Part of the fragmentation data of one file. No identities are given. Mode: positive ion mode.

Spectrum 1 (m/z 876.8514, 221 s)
757.4039 (100); 525.3049 (71); 640.3287 (44); 444.2299 (35); 441.2000 (35); 412.2186 (31); 739.4047 (27); 740.3986 (25)

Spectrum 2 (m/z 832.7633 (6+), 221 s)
355.0710 (100); 444.2299 (86); 1255.5826 (85); 2145.1667 (73); 1158.5724 (71); 1651.7528 (70); 1261.2374 (70); 343.1618 (70); 646.3016 (69); 1107.4933 (69); 1113.5319 (68); 834.4521 (67); 692.3891 (64); 2885.6575 (64); 1193.5508 (64); 651.3401 (63); 358.1725 (62); 665.3381 (62); 2358.7031 (62); 668.3513 (60); 492.2603 (58); 520.2493 (58)

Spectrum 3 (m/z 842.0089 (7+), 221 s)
757.4080 (100); 1171.5930 (50); 412.2186 (48); 640.3287 (40); 957.5139 (36); 758.4118 (31); 525.3049 (30); 880.4689 (28); 1124.5425 (27); 595.3118 (27); 4479.9219 (24); 1202.5876 (24); 554.2916 (24); 569.2993 (22); 641.3387 (22); 423.1872 (21); 627.5977 (21); 441.2000 (20); 479.2969 (19); 444.2299 (19)

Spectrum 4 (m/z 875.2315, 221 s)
644.6117 (100); 803.3897 (100); 752.5493 (95); 869.4393 (95); 838.7382 (95); 543.3065 (94); 441.2199 (94); 745.3980 (92); 466.2763 (92); 734.0168 (87); 551.7925 (86)

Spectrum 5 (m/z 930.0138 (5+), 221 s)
1253.6267 (100); 484.2805 (96); 1293.4819 (82); 583.3485 (82); 371.1934 (80); 1423.7097 (77); 3662.4749 (77); 1161.5840 (76); 386.1971 (75); 1252.3888 (73); 835.3845 (72); 786.4056 (68); 853.7747 (61); 550.2928 (60); 599.3080 (58)

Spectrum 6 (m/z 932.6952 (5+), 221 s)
444.2279 (100); 756.1298 (89); 324.1459 (72); 342.1508 (70); 373.1869 (69); 756.3961 (68); 426.2132 (66); 358.1700 (65); 745.3759 (63); 608.3094 (51); 756.6393 (51); 858.4554 (47); 755.8867 (46); 543.2996 (43); 731.3707 (40); 781.4101 (40); 813.3993 (39); 707.3561 (38); 781.1592 (38); 646.3145 (36); 1220.4978 (36); 747.3672 (35)

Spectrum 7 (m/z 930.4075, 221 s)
857.2668 (100); 527.2490 (91); 819.9210 (88); 821.3848 (83); 502.2225 (70)

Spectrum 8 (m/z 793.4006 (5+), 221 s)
444.2289 (100); 358.1729 (85); 426.2120 (83); 745.3774 (81); 324.1466 (80); 273.1227 (77); 608.3060 (74); 373.1877 (73); 285.1297 (72); 756.3785 (71); 342.1521 (71); 543.3021 (69); 858.4601 (67); 272.1226 (66); 274.1283 (65); 608.8214 (62); 283.1395 (59); 284.1218 (59); 337.1908 (55); 700.3668 (55); 797.3773 (54); 924.4268 (50)

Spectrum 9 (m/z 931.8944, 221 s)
444.2272 (100); 756.3985 (84); 756.1351 (80); 426.2132 (66); 608.3113 (64); 745.3753 (61); 858.4554 (59); 756.6418 (46); 755.8973 (45); 543.2999 (44); 707.1187 (40); 780.9020 (39); 731.3767 (38); 707.3584 (38); 646.3016 (38); 731.1218 (37); 501.3005 (37); 608.8222 (35); 924.4268 (35); 632.3331 (34); 797.3853 (33); 796.3952 (33)

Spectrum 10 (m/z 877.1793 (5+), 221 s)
301.0498 (100); 757.4263 (89); 412.2186 (67); 957.5139 (63); 441.2000 (61); 758.4118 (60); 444.2199 (57); 991.5038 (56); 776.4166 (55); 1020.5128 (52); 1056.5784 (52); 1264.7065 (51); 963.0082 (51); 457.2439 (50); 2861.0220 (50); 597.3127 (50); 853.4266 (49); 525.3049 (48); 3884.5706 (47); 312.0527 (47); 859.0750 (47); 1048.5138 (47)

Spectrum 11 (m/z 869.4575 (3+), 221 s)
213.0880 (100); 226.1552 (95); 187.1075 (42); 186.1250 (37); 185.0935 (35); 301.0386 (34); 426.2031 (27); 925.9980 (26); 240.1350 (24); 214.1174 (23); 199.1072 (22); 195.1148 (22); 183.1491 (21); 201.1251 (20); 227.1007 (19); 312.1592 (19); 266.1509 (18); 226.1193 (17); 739.3831 (17); 197.1285 (15); 181.0963 (15); 215.1030 (14)

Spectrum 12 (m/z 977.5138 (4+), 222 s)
1080.5490 (100); 1080.0417 (80); 301.0330 (75); 1081.0331 (62); 1081.5675 (26); 362.2085 (22); 1533.6708 (22); 531.2880 (22); 977.5102 (22); 974.4661 (22); 1180.1200 (21); 925.4841 (20); 330.1802 (20); 282.1449 (18)

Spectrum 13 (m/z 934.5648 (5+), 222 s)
324.1471 (100); 373.1897 (89); 342.1515 (88); 426.2125 (79); 372.1857 (78); 444.2299 (75); 358.1724 (74); 1220.5597 (64); 735.3635 (62); 1357.6494 (57); 325.1880 (56); 761.3800 (54); 823.3846 (53); 1110.5459 (53); 858.4534 (53); 359.1787 (52); 1287.6584 (52); 460.2181 (51); 924.4269 (50); 781.1526 (50); 1237.6282 (50); 1177.5996 (49)

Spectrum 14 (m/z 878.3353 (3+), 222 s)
226.1562 (100); 227.1041 (80); 284.1241 (56); 213.0886 (52); 185.0908 (48); 201.1220 (46); 226.1193 (45); 240.1350 (42); 186.1250 (41); 197.1285 (41); 301.0554 (37); 195.1118 (37); 199.1072 (36); 235.1217 (34); 285.1293 (32); 254.1505 (29); 249.0990 (28); 183.1491 (28); 186.0896 (27); 187.1075 (27); 326.1723 (26); 757.4037 (26)

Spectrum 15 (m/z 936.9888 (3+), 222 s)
197.1287 (100); 235.1186 (89); 324.1455 (55); 195.0884 (54); 231.1250 (54); 240.1350 (52); 254.1505 (50); 201.1220 (45); 273.1181 (44); 237.1354 (42); 226.1558 (39); 209.1406 (39); 195.1118 (38); 342.1540 (36); 226.1193 (36); 225.0971 (35); 285.1293 (33); 199.1072 (33); 207.1228 (32); 444.2299 (32); 283.1395 (32); 274.1238 (31)

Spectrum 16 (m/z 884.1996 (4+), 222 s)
254.1505 (100); 444.2299 (98); 324.1456 (87); 301.0274 (84); 249.0990 (77); 267.1091 (76); 285.1345 (74); 274.1287 (74); 358.1725 (73); 273.1181 (72); 284.1241 (71); 373.1898 (64); 1220.5140 (63); 756.1299 (61); 260.1438 (61); 342.1540 (58); 296.1972 (57); 272.1275 (54); 283.1396 (53); 266.1230 (50); 255.1101 (47); 426.2125 (45)

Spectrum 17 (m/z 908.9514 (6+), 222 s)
860.4010 (100); 515.2413 (58); 1225.1505 (58); 444.2199 (55); 528.2902 (55); 1197.5447 (52); 402.1640 (49); 1205.5479 (48); 783.3840 (47); 1571.7623 (46); 5250.6714 (45); 1109.5933 (45); 1030.4540 (45); 706.3461 (43); 427.1967 (42); 1050.6309 (41); 471.2553 (38)

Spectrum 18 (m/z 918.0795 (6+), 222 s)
588.6325 (100); 1194.5696 (93); 1108.9586 (89); 527.2490 (88); 981.4921 (85); 982.0204 (84); 1410.7087 (81); 1119.2579 (81); 399.1850 (79); 382.2116 (79); 706.3461 (76); 1090.2490 (76); 711.3502 (76); 622.3147 (73); 1056.2098 (71); 551.2919 (71); 931.9861 (70); 611.2811 (70); 578.2846 (69); 1135.5530 (69); 1097.7849 (68); 1054.5167 (66)

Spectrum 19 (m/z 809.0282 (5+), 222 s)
284.1248 (100); 728.4361 (77); 857.4853 (64); 426.1923 (40); 312.1529 (38); 1084.5955 (33); 858.4832 (31); 381.1353 (30); 412.2182 (30); 459.3293 (28); 729.4316 (28); 1174.6140 (27); 341.1431 (27); 441.1980 (25); 326.1722 (25); 839.4673 (25); 970.5624 (23); 1174.1134 (23); 1175.0946 (23); 826.4427 (21); 671.4070 (21); 640.3238 (21)

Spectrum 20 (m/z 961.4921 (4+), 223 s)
301.0274 (100); 284.1241 (62); 1141.5742 (48); 274.1190 (40); 1426.6553 (40); 1427.6971 (39); 398.1937 (38); 266.1510 (38); 2347.0640 (38); 649.3284 (33); 798.3776 (32); 373.1898 (32); 714.3946 (30); 710.6378 (30); 285.1293 (30)

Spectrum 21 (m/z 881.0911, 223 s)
444.2289 (100); 756.3770 (80); 858.4647 (67); 756.1334 (66); 426.2138 (64); 745.3800 (60); 608.3111 (57); 543.2975 (56); 707.3550 (50); 755.8912 (46); 796.3699 (46); 731.3807 (41); 646.3008 (41); 608.8232 (40); 520.2491 (40); 471.2552 (39); 813.4050 (39); 501.3000 (38); 797.3841 (37); 747.3670 (37); 823.3809 (36); 700.3654 (34)

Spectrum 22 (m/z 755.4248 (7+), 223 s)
444.2286 (100); 700.3587 (71); 426.2125 (63); 796.3713 (58); 745.3979 (54); 1286.6176 (51); 682.3489 (47); 941.4651 (46); 614.3590 (45); 646.3016 (45); 373.1898 (44); 823.3848 (44); 924.4271 (43); 1087.5488 (43); 520.2620 (42); 965.4831 (40); 528.2641 (40); 673.3314 (39); 372.1857 (39); 471.2553 (38); 1357.5959 (38); 554.2916 (38)

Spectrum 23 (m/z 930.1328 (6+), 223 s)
484.2805 (100); 1108.5624 (73); 1217.2252 (70); 1497.5693 (67); 426.2126 (65); 1195.5009 (65); 1236.6007 (61); 2691.2231 (59); 1000.4794 (57)

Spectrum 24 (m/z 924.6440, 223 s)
426.1937 (100); 708.3251 (91); 911.4700 (91); 723.3536 (90); 440.2168 (80); 869.4117 (79); 511.2470 (75); 585.2742 (71); 571.2729 (70); 712.3492 (70); 566.4230 (65); 408.2316 (65); 736.3708 (65); 794.3727 (63); 901.4215 (62); 844.4254 (62); 412.2186 (61); 512.2661 (61); 554.2636 (61); 700.3588 (61); 669.3168 (58); 729.3427 (57)

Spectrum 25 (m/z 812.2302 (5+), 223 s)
284.1247 (100); 742.4393 (68); 871.4849 (65); 426.1930 (40); 312.1539 (38); 441.1987 (32); 1098.6168 (31); 473.3381 (27); 412.2190 (27); 743.4429 (26); 1174.6162 (25); 872.4789 (25); 853.4849 (23); 381.1344 (23); 984.5795 (21); 826.4389 (21); 883.4428 (21); 739.4026 (21); 1550.7875 (21); 640.3276 (20); 485.2695 (20); 1174.1130 (20)

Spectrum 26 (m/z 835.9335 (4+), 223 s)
235.1175 (100); 231.1249 (77); 240.1342 (66); 444.2273 (58); 237.1353 (56); 285.1306 (51); 254.1503 (47); 324.1466 (46); 342.1514 (44); 249.0984 (42); 274.1254 (42); 358.1715 (41); 260.1425 (38); 272.1273 (36); 426.2131 (36); 373.1873 (35); 267.1063 (35); 273.1206 (34); 283.1393 (34); 284.1193 (31); 745.3759 (31); 858.4618 (30)

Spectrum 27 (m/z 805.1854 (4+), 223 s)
226.1557 (100); 270.1094 (28); 600.3331 (23); 260.1978 (20); 284.1241 (20); 925.4949 (19); 426.1897 (18); 926.0078 (17); 226.1196 (17); 729.3624 (17); 312.1527 (16); 412.2185 (15); 341.1417 (15); 381.1328 (15); 282.1805 (15); 266.1136 (14); 640.3286 (12); 283.1754 (12); 711.3704 (12); 331.1613 (12); 229.1201 (11); 826.4368 (11)

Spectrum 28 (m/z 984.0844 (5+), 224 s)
956.4969 (100); 4013.7610 (80); 733.3768 (80); 2379.4993 (78); 1457.1586 (74); 1163.5415 (74); 957.4821 (73); 1376.0940 (73)

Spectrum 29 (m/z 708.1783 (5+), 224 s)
427.1855 (100); 527.3130 (86); 852.4423 (54); 251.1501 (37); 280.0403 (34); 441.2000 (33); 853.4534 (29); 583.3334 (24); 324.1456 (24); 963.4575 (24); 312.1533 (23); 1506.8195 (23); 1505.8153 (22); 795.4072 (19); 706.3259 (18); 300.1547 (18); 301.0498 (17); 678.3484 (16); 528.3163 (16); 326.1723 (16); 967.5153 (15); 1017.5793 (15)

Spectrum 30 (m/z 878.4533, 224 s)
426.2031 (100); 825.4431 (40); 686.3271 (35); 640.3113 (34); 754.4587 (31); 829.4290 (29); 427.1873 (27); 812.4368 (27); 785.4358 (26)

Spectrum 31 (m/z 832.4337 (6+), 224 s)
355.0710 (100); 832.4374 (69); 1430.6552 (42); 1002.0779 (38); 1014.5545 (38); 643.3135 (37); 968.4529 (37); 3828.0161 (37); 669.3354 (34); 359.0254 (34); 379.1498 (32); 384.1521 (30); 365.6894 (30)

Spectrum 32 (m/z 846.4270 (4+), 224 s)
269.1594 (100); 301.0386 (93); 527.3140 (78); 427.1778 (74); 242.1854 (63); 724.3362 (59); 240.1351 (59); 270.1100 (57); 509.3167 (42); 254.1505 (41); 251.1501 (41); 326.1723 (38); 312.1592 (38); 441.2000 (37); 1405.7732 (36); 235.1217 (35); 324.1456 (35); 426.1937 (35); 3196.8027 (34); 1011.4740 (32); 640.3461 (31); 292.1298 (30)

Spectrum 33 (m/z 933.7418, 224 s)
444.2292 (100); 756.3794 (77); 426.2143 (65); 756.1384 (64); 745.3764 (58); 608.3110 (57); 756.6415 (50); 543.3032 (49); 858.4695 (47); 781.3924 (46); 707.3585 (44); 755.8969 (42); 501.2899 (40); 520.2493 (39); 747.3773 (39); 646.3029 (39); 694.3203 (39); 797.3957 (38); 823.3567 (37); 471.2617 (37); 746.3883 (37); 785.4072 (36)

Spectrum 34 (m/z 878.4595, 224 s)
426.1937 (100); 878.4531 (57); 826.4369 (49); 427.1873 (42); 725.3837 (40); 739.3831 (39); 825.4177 (38); 525.3049 (37); 721.8522 (35); 443.2165 (32); 636.2950 (29); 539.2778 (28); 594.2996 (27); 746.8420 (26); 838.3993 (25); 472.2563 (25); 554.2636 (23)

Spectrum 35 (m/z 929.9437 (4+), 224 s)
301.0218 (100); 324.1456 (48); 300.1547 (41); 371.1934 (40); 284.1241 (38); 1527.6920 (37); 1597.6306 (34); 694.3295 (34); 1391.6228 (33); 1266.5917 (31); 512.1666 (31); 288.1141 (31); 1471.6565 (29); 297.9727 (29); 1142.1127 (29); 285.1293 (29); 283.1396 (28); 490.2383 (27)

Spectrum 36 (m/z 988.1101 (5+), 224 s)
1390.2863 (100); 1015.4918 (91); 1459.3105 (88); 1290.2917 (86); 342.1540 (81); 1039.2092 (81); 1194.4810 (80); 839.0251 (79); 931.4976 (79); 345.7283 (77); 999.3253 (75); 922.8602 (69); 386.2623 (64)

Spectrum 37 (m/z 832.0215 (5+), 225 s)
301.0443 (100); 355.0710 (80); 299.0635 (42); 756.3979 (39); 1271.6393 (36); 927.0275 (34); 813.4072 (33); 1195.1903 (31); 875.4423 (30); 498.2590 (29); 396.2137 (28); 847.4100 (27); 607.7756 (27); 443.2165 (27); 444.2299 (26)

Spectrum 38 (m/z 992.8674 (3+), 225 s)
235.1181 (100); 231.1250 (79); 240.1346 (73); 237.1365 (62); 285.1308 (61); 324.1446 (59); 254.1505 (58); 274.1262 (56); 342.1515 (52); 209.1416 (51); 249.0990 (49); 218.1139 (45); 284.1202 (42); 444.2288 (40); 426.2129 (40); 225.0970 (37); 226.1198 (36); 221.1026 (36); 257.1358 (36); 373.1888 (36); 266.1231 (36); 207.1271 (35)

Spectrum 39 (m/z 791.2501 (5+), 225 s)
301.0330 (100); 387.1685 (51); 716.2635 (48); 302.1350 (37); 936.4923 (35); 311.1728 (33); 426.2031 (32); 302.0956 (30); 945.4783 (30); 311.1375 (29); 283.1805 (28); 272.0697 (27)

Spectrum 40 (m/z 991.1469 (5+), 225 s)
444.2287 (100); 756.3777 (86); 756.1332 (74); 755.8882 (71); 426.2124 (68); 342.1524 (66); 745.3711 (64); 373.1881 (59); 731.3777 (55); 543.2973 (51); 756.6415 (47); 858.4655 (44); 780.8942 (43); 731.6283 (40); 756.8927 (39); 785.3931 (37); 501.2982 (35); 694.3270 (35); 781.1559 (34); 781.4058 (32); 749.3958 (32); 707.1113 (32)

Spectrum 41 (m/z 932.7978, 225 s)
444.2284 (100); 756.3770 (66); 426.2119 (64); 745.3752 (60); 756.1329 (60); 858.4598 (56); 543.2983 (54); 608.3240 (53); 755.8852 (53); 731.3776 (51); 781.4141 (42); 501.2976 (40); 646.2998 (39); 823.3740 (37); 707.3552 (37); 797.3819 (36); 796.3670 (35); 924.4254 (35); 520.2471 (35); 608.8209 (34); 707.1133 (34); 731.6320 (34)

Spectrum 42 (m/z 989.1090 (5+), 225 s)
373.1898 (100); 1082.5609 (90); 1471.7777 (88); 1125.5553 (82); 1281.6284 (81); 399.1850 (77); 1226.6250 (74); 426.2126 (72); 823.3594 (72); 4032.9380 (70); 444.2299 (70); 368.1945 (70); 638.3330 (67); 747.3462 (67); 3123.5764 (66); 897.4833 (66); 1062.5022 (65); 2031.7971 (64); 497.2338 (60); 648.2994 (56)

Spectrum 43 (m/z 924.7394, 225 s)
440.2168 (100); 708.3251 (92); 426.1937 (88); 897.6853 (82); 408.2228 (71); 865.4078 (69); 825.4176 (69); 511.2470 (67); 918.4220 (67); 563.2813 (64); 812.3870 (64); 847.4099 (62); 710.3329 (61); 813.3573 (57); 483.2297 (54); 640.3287 (53); 400.2144 (52); 841.4042 (50); 646.3192 (49); 422.1983 (48); 554.2916 (46); 692.3500 (46)

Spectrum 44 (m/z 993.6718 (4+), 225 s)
324.1456 (100); 444.2299 (93); 274.1239 (90); 273.1229 (89); 284.1241 (88); 285.1345 (87); 283.1396 (81); 373.1898 (78); 874.4420 (78); 342.1540 (77); 426.2125 (69); 272.1227 (69); 396.2221 (58); 325.1503 (57); 301.1508 (53); 747.3680 (52); 301.0274 (52); 753.3698 (51); 735.3850 (50); 337.1877 (50); 335.1827 (50); 1090.5195 (48)

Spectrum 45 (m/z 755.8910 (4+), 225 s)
235.1183 (100); 240.1356 (71); 231.1250 (67); 237.1364 (65); 249.1013 (60); 444.2289 (54); 227.1035 (48); 285.1345 (47); 324.1455 (43); 274.1238 (41); 342.1540 (40); 254.1505 (40); 373.1898 (39); 260.1437 (39); 426.2125 (37); 221.1015 (35); 358.1724 (35); 284.1241 (35); 267.1090 (34); 225.0971 (34); 301.0330 (34); 273.1181 (33)

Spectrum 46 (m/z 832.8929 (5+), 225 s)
301.0499 (100); 299.0635 (93); 355.0710 (92); 426.2031 (61); 1304.3367 (57); 724.3571 (56); 1141.5742 (55); 969.9753 (50); 683.8055 (48); 301.0162 (48); 379.0072 (47); 508.2818 (45)

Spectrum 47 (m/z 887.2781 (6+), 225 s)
444.2299 (100); 382.2035 (92); 756.3755 (78); 1444.7583 (77); 1137.5684 (76); 742.3488 (75); 440.2168 (74); 855.4106 (73); 426.2031 (72); 958.4688 (70); 543.2928 (68); 708.3251 (68); 823.3848 (66); 554.2916 (62); 670.3217 (60); 395.1996 (58); 1044.4797 (57); 608.3067 (56); 978.4622 (54); 1515.7120 (54); 1445.7020 (53); 870.4308 (52)

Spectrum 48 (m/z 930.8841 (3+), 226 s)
235.1178 (100); 197.1285 (93); 240.1351 (88); 201.1220 (70); 226.1193 (67); 213.0886 (61); 231.1250 (61); 301.0554 (53); 195.0884 (50); 195.1118 (50); 254.1505 (44); 249.0948 (43); 227.1007 (38); 444.2299 (37); 221.1015 (37); 215.1403 (37); 226.1558 (37); 201.0883 (36); 324.1518 (36); 283.1396 (36); 337.1877 (36); 267.1090 (34)

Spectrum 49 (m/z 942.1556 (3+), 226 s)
235.1179 (100); 231.1257 (77); 240.1352 (63); 197.1285 (61); 324.1455 (55); 195.0884 (54); 226.1193 (50); 267.1090 (48); 207.1228 (48); 201.1220 (46); 213.0853 (45); 209.1406 (43); 237.1354 (43); 284.1241 (41); 221.1050 (40); 249.0990 (39); 254.1505 (38); 203.1023 (36); 342.1540 (36); 285.1345 (36); 255.1101 (36); 226.1558 (35)

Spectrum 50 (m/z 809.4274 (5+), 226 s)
284.1244 (100); 728.4372 (73); 857.4864 (64); 426.1975 (36); 441.2000 (34); 312.1564 (34); 1174.6122 (32); 858.4805 (31); 1084.5903 (31); 326.1723 (30); 729.4272 (30); 839.4687 (28); 825.4431 (27); 970.5592 (27); 758.3893 (27); 459.3292 (26); 303.1353 (26); 381.1389 (25); 301.0386 (25); 412.2185 (25); 1174.0938 (23); 698.3733 (23)

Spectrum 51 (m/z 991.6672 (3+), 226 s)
235.1211 (100); 231.1249 (62); 237.1367 (57); 240.1344 (56); 444.2279 (53); 254.1504 (52); 274.1253 (52); 285.1299 (50); 324.1457 (49); 260.1429 (46); 342.1512 (44); 249.0992 (44); 426.2128 (41); 373.1887 (39); 284.1214 (37); 218.1141 (36); 225.1020 (34); 267.1073 (32); 273.1228 (32); 257.1365 (31); 221.1052 (31); 226.1188 (31)

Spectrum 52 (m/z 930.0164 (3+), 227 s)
226.1193 (100); 197.1285 (89); 201.1251 (84); 240.1351 (74); 213.0886 (71); 301.0162 (63); 227.1044 (62); 235.1178 (61); 237.1355 (55); 285.1293 (49); 785.4121 (49); 221.1050 (48); 231.1213 (47); 199.1072 (45); 249.0948 (44); 301.0554 (43); 195.1118 (42); 226.1558 (42); 342.1540 (41); 195.0884 (38); 205.0962 (37); 1749.6562 (35)

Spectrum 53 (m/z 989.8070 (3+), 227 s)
235.1174 (100); 301.0330 (72); 240.1351 (68); 254.1505 (67); 231.1250 (64); 226.1193 (57); 225.1007 (46); 218.1111 (44); 324.1456 (44); 284.1241 (42); 249.0990 (40); 426.2125 (39); 224.1034 (36); 342.1540 (36); 260.1438 (34); 255.1101 (33); 209.1406 (33); 237.1355 (33); 257.1386 (33); 543.2928 (32); 285.1345 (32); 373.1898 (31)

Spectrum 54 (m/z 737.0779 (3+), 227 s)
227.1006 (100); 199.1073 (97); 302.1350 (80); 183.1491 (65); 211.1451 (57); 187.0718 (56); 324.2268 (29); 374.1750 (25); 245.1290 (23); 217.1324 (22); 209.0924 (13); 1228.6637 (12); 205.0833 (12); 1115.5808 (11); 181.0964 (11); 284.1234 (11); 195.1129 (11); 240.1341 (11); 340.1855 (10); 303.1357 (10); 228.1072 (10); 200.1128 (9)

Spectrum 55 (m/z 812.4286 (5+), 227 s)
284.1241 (100); 871.4799 (69); 742.4404 (68); 312.1533 (40); 426.1937 (39); 1098.6053 (38); 301.0386 (37); 412.2186 (28); 341.1439 (28); 640.3287 (26); 872.5021 (26); 381.1389 (25); 743.4357 (25); 473.3488 (24); 441.2000 (24); 1174.6122 (24); 739.4047 (23); 825.4431 (22); 326.1723 (22); 302.1350 (22); 1550.7697 (21); 984.5691 (21)

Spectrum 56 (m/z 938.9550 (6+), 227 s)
444.2299 (100); 745.3762 (82); 823.3848 (69); 543.2928 (67); 1255.5825 (65); 968.4852 (65); 426.2126 (65); 1221.5676 (64); 755.8845 (63); 707.3547 (62); 756.1300 (61); 1141.5742 (60); 796.3713 (58); 756.8895 (58); 1146.4758 (58); 752.3498 (58); 1013.5492 (57); 727.3802 (56); 1107.4933 (56); 1348.6195 (56); 781.1527 (55); 1068.5508 (53)

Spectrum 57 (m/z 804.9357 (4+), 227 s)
226.1554 (100); 270.1087 (33); 226.1193 (25); 600.3329 (23); 729.3849 (21); 282.1805 (19); 426.2031 (18); 711.3705 (17); 284.1241 (17); 331.1613 (15); 260.1978 (15); 381.1389 (14); 412.2185 (14); 925.4840 (13); 739.3831 (13); 925.9980 (13); 227.1044 (12); 341.1439 (12); 939.5145 (12); 229.1201 (12); 301.0498 (12); 301.0162 (11)

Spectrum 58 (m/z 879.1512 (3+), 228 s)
213.0883 (100); 226.1556 (84); 200.1390 (45); 187.1073 (41); 185.0905 (39); 197.1282 (33); 426.1968 (30); 301.0442 (28); 235.1178 (27); 201.1220 (25); 312.1591 (23); 186.1250 (22); 183.1118 (20); 186.0896 (19); 231.1250 (18); 226.1193 (18); 183.1491 (17); 825.4429 (17); 229.1201 (17); 344.1465 (16); 739.4046 (16); 925.4839 (15)

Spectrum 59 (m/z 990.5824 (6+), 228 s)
756.1302 (100); 444.2279 (94); 756.3990 (70); 426.2102 (63); 755.8879 (62); 780.9157 (62); 781.1517 (55); 858.4631 (52); 731.3742 (51); 745.3788 (50); 749.3985 (48); 608.3087 (45); 543.2969 (43); 756.6434 (39); 646.3015 (37); 781.4103 (36); 1220.5596 (34); 942.4580 (33); 707.1122 (31); 780.6605 (31); 840.4354 (30); 535.2271 (30)

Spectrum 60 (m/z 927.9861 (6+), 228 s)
1221.5676 (100); 1110.5461 (98); 1014.4851 (92); 3068.6521 (91); 857.4285 (89); 1542.7375 (88); 1012.5454 (83); 813.4072 (82); 741.3511 (79); 1125.1500 (77); 554.2776 (76); 462.2492 (75)

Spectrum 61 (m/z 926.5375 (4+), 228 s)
301.0162 (100); 324.1456 (92); 554.2916 (85); 1549.7869 (78); 254.1505 (78); 1426.7131 (74); 1062.5021 (71); 520.2366 (68); 1350.6954 (67); 1582.7230 (67); 1145.6012 (66); 269.1215 (66); 913.4525 (63); 284.1241 (63); 823.3848 (63); 883.4494 (62); 1070.5409 (62); 897.4833 (61); 496.2354 (57); 1098.2146 (57); 1268.6750 (56); 958.4688 (56)

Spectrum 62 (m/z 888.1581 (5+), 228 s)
311.1728 (100); 337.1877 (92); 355.1644 (74); 708.3251 (61); 323.1704 (59); 325.1503 (54); 337.1479 (50); 329.1457 (48); 638.2983 (47); 426.2031 (47); 315.1647 (46); 1328.6409 (46); 497.2337 (46); 327.1674 (46); 1154.5610 (46); 1131.5378 (45); 972.4771 (45); 368.1945 (45); 1064.5498 (44); 786.4055 (44); 897.4543 (44); 444.2299 (44)

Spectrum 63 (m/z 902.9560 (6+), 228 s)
1323.6641 (100); 5102.3594 (77); 1452.6904 (72); 1216.0863 (66); 509.2057 (64); 425.2036 (62); 927.1487 (59); 527.2360 (54)

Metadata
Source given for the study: Rattus norvegicus
Instrument: Thermo Q Exactive HF-X Orbitrap
Preparation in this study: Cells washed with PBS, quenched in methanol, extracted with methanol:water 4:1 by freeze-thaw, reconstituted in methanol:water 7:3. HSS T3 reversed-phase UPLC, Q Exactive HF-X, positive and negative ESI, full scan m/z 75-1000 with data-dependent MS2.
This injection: method: positive ion mode, reversed phase HSS T3; material: Rat H9C2 cell line; chromatography: Reversed phase; ACQUITY UPLC HSS T3 (100 x 2.1mm,1.8um)
Title: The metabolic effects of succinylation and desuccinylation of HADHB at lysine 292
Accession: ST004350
